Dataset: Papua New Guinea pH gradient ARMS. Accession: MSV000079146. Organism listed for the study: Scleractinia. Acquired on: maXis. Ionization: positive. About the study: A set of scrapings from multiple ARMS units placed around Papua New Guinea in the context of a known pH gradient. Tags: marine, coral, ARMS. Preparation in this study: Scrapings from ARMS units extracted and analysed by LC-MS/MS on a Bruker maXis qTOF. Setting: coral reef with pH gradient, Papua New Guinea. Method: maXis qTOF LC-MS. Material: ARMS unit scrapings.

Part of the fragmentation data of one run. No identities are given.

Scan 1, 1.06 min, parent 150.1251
90.9788/14  106.0674/12  116.9307/9  120.0814/35  121.0816/13  122.9480/20  131.9081/17  134.0966/66  134.9471/13  135.1053/100  150.1264/29

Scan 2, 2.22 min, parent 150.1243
107.0711/17  112.0061/12  119.0688/14  120.0801/53  122.0140/13  134.0982/100  134.1185/10  135.0767/5  135.1025/91  135.1299/7  136.1073/21  150.1209/12

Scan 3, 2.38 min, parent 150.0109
103.9058/12  106.0037/8  110.0118/16  116.9263/14  122.0939/11  124.0137/11  128.9894/10  132.0038/11  133.0946/12  134.0929/45  134.9417/26  135.1031/100  150.0147/12

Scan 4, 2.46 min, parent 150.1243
94.0798/19  120.0774/38  122.0954/15  134.0967/42  134.9379/16  135.1020/100  135.1691/5  136.1086/41  148.0953/16

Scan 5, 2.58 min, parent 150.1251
65.0767/16  105.0592/12  108.0854/20  120.0827/17  124.9708/15  134.0962/36  135.1042/100  136.1031/33  136.1379/5  150.1279/25

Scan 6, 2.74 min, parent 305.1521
115.0340/7  115.0916/6  116.0715/6  130.9978/5  141.0109/7  145.0667/8  147.0293/8  147.1186/6  151.1334/7  154.9420/6  160.9218/5  179.9088/6  204.9010/5  205.0577/6  215.8725/6  219.0862/9  226.9112/6  235.0290/9  236.1287/6  244.1657/5  244.9170/6  254.9171/6  260.9871/10  261.9719/8  265.0701/6  280.1614/7  280.8648/5  305.1558/100

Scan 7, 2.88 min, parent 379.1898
121.1055/14  161.0124/10  168.1094/12  176.9893/14  200.9316/10  213.0885/12  220.1062/10  224.9035/11  231.1120/11  232.1328/13  239.1131/11  241.9312/13  242.9041/12  242.9445/10  248.0302/13  250.0938/10  260.9189/11  262.9256/12  266.0749/12  272.0194/13  275.1104/15  277.0714/10  281.1577/12  298.1218/11  313.2128/11  346.8317/13  377.1440/12  379.1903/100

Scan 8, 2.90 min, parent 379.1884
130.0518/50  143.1148/43  147.0823/40  148.0882/38  155.0336/51  156.9077/38  177.1034/40  194.1157/52  219.0596/41  226.9110/76  247.0474/37  260.9515/57  267.0307/56  272.8674/41  273.0680/50  274.9887/90  280.9380/45  290.0067/93  295.1930/41  301.9246/44  309.0729/39  310.2076/42  311.1969/40  313.2400/41  313.9519/43  329.2035/100  351.1675/44  362.1421/41

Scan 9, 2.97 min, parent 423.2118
107.9677/53  126.0547/64  147.1091/53  152.8929/64  163.1107/57  177.9390/53  187.1097/44  195.9198/79  205.0864/57  215.1510/77  226.9894/57  233.9352/52  239.9425/100  251.1186/48  265.0251/55  267.2166/25  299.2062/64  311.0079/71  312.0582/86  317.1095/62  331.2268/53  331.9226/47  351.1308/61  361.0528/78  373.1556/48  380.9308/34  381.2650/27  418.8563/42

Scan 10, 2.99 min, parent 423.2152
98.9774/15  120.0786/13  133.0719/12  138.0957/9  140.9542/14  170.1181/13  187.1013/11  205.9080/10  206.9201/25  211.0428/10  220.9371/11  221.1028/13  227.9076/10  246.0632/11  268.1019/10  269.0347/15  277.8212/11  282.1169/17  304.9617/13  328.1007/13  331.2152/11  335.9373/9  339.1990/9  385.2426/9  391.1518/9  416.7649/9  421.2584/9  423.2194/100

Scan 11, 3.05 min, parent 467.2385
99.0606/48  129.0958/49  136.0777/63  155.0857/74  175.0831/62  180.9298/56  187.1056/47  193.1409/47  205.0091/53  205.0775/48  207.0488/67  210.0176/65  219.0950/73  236.8753/51  256.9005/55  277.0917/60  291.9146/54  295.1178/49  296.1976/47  297.9196/49  305.0380/55  331.9221/68  336.9337/57  341.2325/56  344.9483/63  362.1308/54  378.1154/59  388.8524/100

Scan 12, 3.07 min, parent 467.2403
102.0560/17  136.0777/18  140.0671/19  164.1057/14  173.1503/12  178.0210/12  179.9113/15  187.1366/18  199.1023/13  210.1127/15  211.0889/11  221.0346/14  223.9170/18  246.0537/12  258.9268/12  263.1003/15  266.9688/12  281.0981/14  295.1230/15  295.1504/15  318.1126/16  325.0219/12  336.1085/13  349.1043/16  362.0247/11  370.8897/14  460.9744/14  467.2458/100

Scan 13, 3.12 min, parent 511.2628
169.0062/8  171.0902/7  197.1331/7  223.1404/11  226.0750/7  227.0190/7  264.9112/9  267.0762/10  284.1227/11  289.9423/9  295.1470/9  306.3568/12  310.9968/11  321.2548/4  321.7258/4  347.0844/8  349.8894/13  356.8781/12  377.0635/9  395.4102/12  411.7176/7  417.0694/12  418.9086/9  423.3562/9  440.2494/10  506.3325/6  511.2701/100

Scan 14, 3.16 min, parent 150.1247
90.9009/10  91.0623/12  93.0596/9  103.0536/10  106.0612/9  117.0319/11  119.0731/12  120.0801/13  121.0860/7  122.0932/11  124.0161/7  134.0973/100  134.8383/14  134.9425/9  135.1023/95  136.1046/11  138.0886/14  148.1147/11  150.1248/26

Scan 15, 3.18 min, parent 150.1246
92.0582/11  104.0500/10  106.0633/9  107.0720/9  120.0806/24  121.0794/14  134.0963/81  135.1034/100  136.1077/12  137.1090/23  138.0185/6  138.9435/11  140.9542/8  148.1123/9  150.1242/12

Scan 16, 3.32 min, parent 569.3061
101.9552/54  132.0998/78  175.1011/90  179.0683/56  188.0629/70  193.0491/86  214.0132/73  224.9511/56  227.1204/65  230.0813/94  242.0455/75  253.1274/90  270.1711/100  307.1089/75  308.0443/65  324.1821/79  334.9006/87  350.0822/98  374.8976/73  409.0113/57  419.3435/57  422.6839/100  480.3194/100  509.9022/79  510.8959/43  531.0549/63  536.4990/86  562.2938/41

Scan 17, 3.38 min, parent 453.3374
100.1103/27  120.0815/11  126.0549/12  128.0852/11  130.0545/11  151.0726/12  169.1128/17  181.0803/12  182.1535/50  200.1321/13  209.1614/77  210.1483/57  214.9149/11  226.1902/40  227.1793/25  228.1566/12  238.9697/17  308.2731/12  326.2819/38  336.2249/23  338.2484/12  352.9087/16  434.0216/16  435.3425/58  436.3358/17  451.1918/12  451.2383/13  453.3438/100

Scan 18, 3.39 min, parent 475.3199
101.0693/1  133.0466/2  152.9543/2  164.9227/2  168.0607/2  175.1148/1  191.0997/1  193.9939/2  199.1812/2  224.9130/2  228.1030/1  229.1381/2  240.8495/2  249.1134/2  249.1574/2  258.1526/1  268.1117/1  279.1198/2  314.9439/2  319.3103/2  335.0442/2  386.9006/1  392.8383/1  415.1454/1  416.8503/2  443.2447/1  473.3269/2  475.3264/100

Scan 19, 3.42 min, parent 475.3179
131.1160/11  143.0695/11  150.0976/21  191.0193/10  197.1217/10  202.9992/17  213.1613/11  215.1388/11  219.0977/15  223.0659/13  228.0965/13  243.1308/9  251.0821/15  263.1194/10  267.0857/13  279.1190/11  315.8906/14  327.1672/10  336.9406/9  339.2498/11  340.2219/15  348.3347/14  380.8755/13  382.8706/12  394.2234/10  413.0711/11  428.8361/11  475.3246/100

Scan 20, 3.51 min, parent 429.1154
118.1325/16  173.0771/17  174.1023/18  188.1184/22  197.0410/15  224.9607/23  232.9072/20  247.9995/18  252.0220/17  258.8886/17  283.9920/16  286.1257/17  295.1472/15  310.1027/16  313.8993/18  315.1452/16  328.1080/20  340.0389/18  354.2214/20  359.2282/15  383.0620/15  386.0868/19  411.0964/15  414.0859/26  425.1151/17  425.2094/17  427.1282/100  427.1775/17

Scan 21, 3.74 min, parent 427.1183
123.0781/3  160.0872/8  161.0908/4  173.0966/5  174.0953/5  187.1064/17  188.1170/100  189.1220/19  201.1265/3  203.1212/3  217.1409/4  237.0773/3  276.0489/3  277.1379/3  306.1755/4  319.1762/11  320.1873/4  332.1684/4  333.1837/9  334.1960/4  348.2033/8  349.2053/4  368.0361/4  384.0710/4  411.0956/3  412.1040/3  425.2376/5  427.1223/65

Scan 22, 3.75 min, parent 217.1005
91.1230/18  104.0500/16  117.0556/18  125.0265/19  129.0392/17  129.0708/20  131.0386/17  131.0571/83  132.0677/47  133.0761/27  143.0624/19  144.0615/18  144.9251/18  146.0764/21  152.0668/22  153.0821/16  156.9749/16  159.0801/53  160.0885/100  167.0918/19  169.9232/18  173.0883/21  174.1015/47  175.1022/25  185.0162/22  188.1125/22  198.9731/28  211.9760/33

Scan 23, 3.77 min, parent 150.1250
93.0556/6  104.0092/9  104.0498/6  107.0706/10  118.0652/5  120.0795/31  122.0556/7  124.1001/6  132.9958/6  133.0784/4  134.0951/76  135.1029/100  135.9869/5  136.1022/15  136.1448/6  136.9541/8  137.1172/6  141.0035/6  148.1096/8

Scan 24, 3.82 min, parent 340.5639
103.0355/64  123.1136/71  143.1054/86  155.1105/74  159.0791/64  175.1069/99  180.9272/73  188.1181/70  207.8802/86  209.0739/81  211.8850/63  212.0067/88  215.2501/62  223.9857/66  224.9697/86  225.9379/100  252.0085/70  253.0173/74  259.9111/97  264.8952/59  275.0813/69  277.0848/60  290.8887/100  299.1095/79  301.1092/67  315.1628/77  316.0043/69  335.0442/78

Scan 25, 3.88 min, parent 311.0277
109.0996/14  133.0994/11  146.0586/14  157.0449/11  162.0873/11  163.0266/12  168.0607/18  173.0691/70  174.0744/18  182.0909/11  183.0826/11  188.0919/100  189.0990/34  198.0617/21  213.0841/13  214.9290/11  214.9727/12  236.9619/20  253.9871/17  267.0172/11  269.0108/39  276.9843/34  277.9870/11  278.9818/37  279.9813/22  281.0048/13  292.0053/27  294.0029/31

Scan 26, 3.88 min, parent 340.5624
120.0829/56  145.0715/62  169.1461/77  174.0997/76  188.1184/93  215.0574/87  224.9905/94  227.8955/65  249.1479/66  253.1399/100  254.0080/67  269.9135/68  271.9183/54  281.1884/55  281.9832/65  283.0570/61  285.1034/60  292.0916/55  293.0972/67  300.1119/76  301.1126/66  307.1064/57  308.2549/59  318.0454/62  318.0738/60  319.0542/62  326.0547/62  332.0600/57

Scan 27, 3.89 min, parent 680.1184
167.1512/10  237.9211/11  269.1653/16  293.1333/19  304.9130/15  308.0662/12  309.0346/9  321.1265/19  338.1514/10  362.9419/11  409.1977/22  428.2311/15  429.9832/10  432.9059/10  442.9555/11  460.8721/13  470.8809/12  489.2909/10  516.7621/9  533.1683/9  557.0129/11  590.7404/9  591.8631/11  594.1070/13  654.8845/15  676.9624/18  678.1292/100  680.1238/85

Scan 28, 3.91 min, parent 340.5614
101.9496/50  146.0753/59  176.9369/57  181.0800/60  188.1123/100  189.1310/54  192.1771/68  195.0988/67  203.0281/56  204.9382/56  206.9231/64  212.0358/54  217.0663/63  218.0683/62  221.0675/71  236.9247/49  241.1184/55  251.1059/63  258.9048/57  266.9693/49  289.0961/58  294.0987/54  301.1163/78  304.1111/76  313.1947/51  318.1735/53  322.2405/50  333.0626/58

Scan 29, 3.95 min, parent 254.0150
101.9494/22  106.0734/21  124.0803/21  145.0737/39  152.0840/22  152.9492/28  158.9267/22  170.9496/36  193.0385/24  194.9349/24  195.0623/25  199.0854/22  200.0455/22  200.9487/26  206.0504/38  207.0550/74  216.9496/24  217.9915/28  225.9821/22  226.0304/22  230.9908/24  236.9855/27  237.9975/26  238.9949/28  241.8448/22  245.0079/40  246.0038/100  254.0181/74

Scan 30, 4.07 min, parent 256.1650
57.0418/5  96.0668/3  120.0305/3  121.0640/4  124.1358/3  128.0600/5  130.8906/4  140.9210/3  141.0689/8  152.0600/27  153.0645/19  160.9874/4  163.0545/5  165.0696/38  165.0939/3  166.0740/28  166.8707/4  167.0847/100  167.1279/3  168.0878/21  169.0372/4  169.0634/3  169.0979/4  170.0712/4  176.8863/4  194.1489/4  194.9734/3  205.0772/4

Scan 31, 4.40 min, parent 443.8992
147.0755/26  148.0764/19  212.9385/13  214.9850/13  232.9503/12  235.1364/14  247.9648/16  259.9572/32  262.9237/13  266.8788/12  272.9669/17  273.9750/27  274.9820/100  275.9740/12  279.8891/14  298.9486/14  301.9844/21  304.9174/12  313.8896/13  317.0001/16  329.0938/14  343.0116/14  358.1625/16  367.2210/22  401.8851/42  423.3085/14  441.2285/17  442.3077/13

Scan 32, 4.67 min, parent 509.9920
148.0104/42  149.0558/33  173.0375/42  211.1379/41  214.1416/38  235.1354/32  257.0118/51  265.1021/42  280.1510/53  298.8199/47  304.9473/33  305.8481/37  323.1764/33  326.1600/33  330.1293/35  362.1531/34  411.0591/33  412.2841/51  430.2910/37  457.2372/34  457.2640/91  458.0303/38  461.2560/43  474.2600/100  475.3519/40  481.1536/37  507.7795/40  508.2689/33

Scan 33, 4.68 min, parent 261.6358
105.0747/56  107.0833/50  113.9926/47  127.1092/49  135.0882/69  146.1858/56  153.0477/49  159.0665/77  173.0692/58  173.1346/56  174.1049/51  184.8865/61  197.1136/70  221.9321/55  231.1389/58  235.1266/63  238.9567/57  239.9206/51  244.1288/100  251.0772/58  251.1245/51  255.1332/65  255.8617/61

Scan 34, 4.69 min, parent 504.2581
139.0769/5  175.1411/4  192.1024/4  197.0884/3  238.1452/4  294.2212/4  298.9786/4  299.1610/4  304.8956/3  328.1078/5  337.2447/4  340.1672/6  349.1565/4  365.6921/7  390.3491/4  394.2832/3  407.1831/4  412.2913/4  431.2841/4  442.2813/5  450.2568/4  462.2402/5  474.2500/5  486.1789/5  486.2509/10  487.5490/4  496.2493/5  504.2642/100

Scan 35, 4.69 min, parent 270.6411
105.0691/89  107.0860/96  113.9860/81  121.0969/57  135.1150/69  152.0645/48  169.0787/42  181.0986/43  195.1097/42  204.1141/77  216.0976/69  222.1344/100  227.8624/43  231.1415/48  235.1281/75  237.1603/69  244.1246/75  253.1380/81

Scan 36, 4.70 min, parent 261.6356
105.0696/100  117.0385/63  119.0885/79  123.1137/56  124.9867/68  147.0801/43  154.0665/70  155.1429/79  159.1119/74  160.0975/81  190.0805/51  194.0827/52  196.9769/79  204.0559/74  204.1100/27  204.9525/94  213.1327/58  216.1388/83  216.9471/50  219.9002/40  225.2028/57  226.1176/68  232.0789/60  235.1303/68  239.1847/43  244.1348/65  254.9650/88

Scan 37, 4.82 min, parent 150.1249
94.0797/4  96.0824/3  106.0655/3  107.0734/8  108.0782/3  116.9327/2  118.0653/2  119.0732/4  120.0796/13  121.0839/2  122.0906/3  125.0242/3  133.0854/3  134.0960/57  135.1030/100  136.1086/8  148.1110/4  150.1268/6

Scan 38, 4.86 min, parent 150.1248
78.9984/3  90.9767/3  93.0690/4  105.0550/3  106.9482/3  107.0731/7  108.0793/6  117.0636/4  118.0652/3  119.0750/4  119.9671/2  120.0800/20  121.0782/3  134.0961/50  135.1024/100  136.1067/12  136.1308/4  137.0170/3  137.1101/4  150.1273/20

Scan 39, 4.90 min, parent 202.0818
47.0131/11  93.8733/10  101.9476/12  104.9980/12  112.9874/15  115.0528/100  116.0613/14  117.0489/11  118.0640/14  119.9584/10  134.0699/12  135.1158/10  137.0823/15  141.0603/25  141.9694/10  142.0656/43  142.1046/10  142.9552/11  143.0670/10  152.9491/10  156.0337/15  156.9449/9  156.9798/15  163.0492/13  170.0574/59  172.0545/10  176.9770/24  184.0914/9

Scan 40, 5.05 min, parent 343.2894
95.0844/6  109.0955/5  114.9166/3  123.1180/5  139.1219/5  159.9085/5  160.1200/4  164.9943/4  165.1605/6  169.0995/6  178.9411/6  183.1762/7  184.1755/6  186.9462/4  197.0941/5  200.0219/7  207.9376/4  228.9664/5  239.8313/5  240.2299/100  240.2748/6  241.2351/19  241.8079/3  242.2349/10  260.0876/6  297.1576/4  312.0860/4  320.0005/5

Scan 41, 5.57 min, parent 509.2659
153.0482/14  173.0776/12  181.0777/12  193.1499/8  203.0483/20  211.1389/14  236.9160/11  251.1285/11  287.1003/9  288.9309/9  293.9389/8  295.8733/11  314.8035/10  316.1750/9  318.8632/13  343.2365/11  347.2451/8  352.0009/11  389.8943/12  394.9012/9  396.8098/11  413.2469/10  426.1756/11  427.2939/9  435.2416/8  473.2389/8  484.9919/10  509.2694/100

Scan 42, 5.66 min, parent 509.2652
166.9096/52  209.0787/70  220.9403/70  221.1179/100  223.0754/70  256.9232/73  259.9402/82  272.1582/77  288.9236/53  293.1575/70  310.2011/65  315.1632/74  327.2184/86  333.2074/62  338.1921/79  353.0353/67  361.6771/82  362.9992/68  368.0675/94  373.1902/53  403.1137/65  404.8057/62  429.3361/64  465.1937/67  476.2475/86  491.3142/55  492.2587/65  506.2169/56

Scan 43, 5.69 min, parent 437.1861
109.1039/100  121.1015/71  125.0624/71  163.1031/45  183.0646/89  193.9137/66  202.1585/94  204.1100/98  205.9766/86  213.9325/52  221.1090/65  253.0651/37  258.1081/62  268.2651/58  269.1231/34  290.0478/88  297.0173/58  302.9080/75  335.2340/31  338.8732/98  340.0906/95  341.0014/69  341.2109/52  365.9172/91  366.1380/32

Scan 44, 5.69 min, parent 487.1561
119.0818/21  135.1115/19  146.9836/14  157.0401/18  195.0488/17  215.0897/13  215.1758/16  218.1125/17  229.9947/16  239.0647/13  252.9428/16  253.9333/16  265.1352/14  271.1381/13  287.1267/14  294.1670/17  309.8682/15  323.0270/13  345.0930/19  362.9992/13  364.9052/13  380.3950/16  388.1743/16  421.1567/13  431.2178/14  485.2520/15  485.2825/15  487.1583/100

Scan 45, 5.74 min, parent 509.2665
158.9663/16  159.0266/20  178.9572/14  195.1405/15  203.1813/17  236.9278/17  265.1482/16  278.1500/13  294.1841/16  295.1475/14  322.0870/13  322.8947/17  327.9172/14  335.1757/15  347.0924/14  352.1496/20  354.8925/16  358.8628/15  359.1267/19  385.1219/15  410.1891/15  419.2352/14  423.8116/15  436.8908/16  493.2041/17  506.3557/14  507.2877/13  509.2720/100

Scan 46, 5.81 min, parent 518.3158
107.9643/52  111.0811/75  133.0671/44  162.0977/61  166.0644/45  181.0341/64  184.0715/100  185.0785/74  190.0829/61  219.0388/52  226.9109/49  235.1477/75  250.0406/59  274.9258/73  275.0677/65  276.9723/67  291.1872/47  318.2439/52  327.2321/75  348.1789/51  363.1691/51  366.1448/55  381.2214/47  421.2334/50  441.0262/48  477.1676/57  485.7178/75  516.3952/65

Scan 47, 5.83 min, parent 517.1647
104.1084/100  127.1093/46  150.0955/35  184.0725/82  220.9344/49  256.9008/45  258.1176/40  265.1773/40  272.9796/32  279.0967/50  293.1472/52  299.1614/36  302.2086/34  311.2570/47  324.9363/43  325.1588/50  332.8804/40  335.1793/40  344.1213/40  359.9682/44  370.2202/40  386.0441/32  401.2018/45  431.2887/41  483.0775/38  486.2804/33  487.1630/45  496.2407/40

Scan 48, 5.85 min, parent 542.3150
100.9735/11  104.1081/32  125.0036/16  142.9367/12  146.9813/17  157.0851/16  165.1301/16  184.0718/100  184.1002/21  187.0799/15  195.0962/12  226.9476/13  250.9075/11  258.1147/14  261.1483/13  278.1834/13  341.1377/14  374.9110/12  403.1779/11  404.4938/19  418.8322/13  421.2555/12  434.1955/12  439.1779/13  481.2429/31  482.2473/15  539.3246/12  542.3208/29

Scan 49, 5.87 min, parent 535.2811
114.0522/7  115.0576/6  130.0725/5  142.9509/6  185.0465/6  193.1662/5  211.1501/5  223.0933/6  245.0126/5  250.9484/6  262.9330/5  265.1061/5  277.1850/6  284.9121/7  299.1616/5  323.1631/5  336.8832/5  345.9330/5  367.0527/7  367.1442/5  373.2288/6  381.2224/7  392.0897/8  474.2692/5  493.3325/5  517.2653/5  533.3300/6  535.2891/100

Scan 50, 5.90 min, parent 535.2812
137.0175/75  194.9308/65  256.0974/62  265.9786/70  273.1180/83  292.8102/70  302.2193/68  311.2468/67  311.8439/79  316.2419/67  331.1615/100  331.1944/79  332.8263/83  344.1918/63  354.8740/76  359.9119/84  389.1633/65  402.4149/92  421.2305/67  429.9634/71  447.0034/65  459.1698/63  471.2575/75  473.3336/70  477.2212/83  527.3217/63  533.3348/71  533.4865/65

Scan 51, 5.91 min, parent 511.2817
63.0810/62  107.9658/61  111.1150/58  115.0534/58  139.0682/50  144.0832/58  161.1317/48  162.1413/42  220.9286/53  224.1063/86  224.9402/56  265.7709/48  280.1677/100  309.1261/46  326.0928/53  356.9090/67  360.1196/47  362.8592/45  364.8446/50  375.1615/45  376.2725/48  398.2418/49  399.1518/41  404.2776/43  422.8005/45  478.2870/64  494.3188/45  498.8781/47
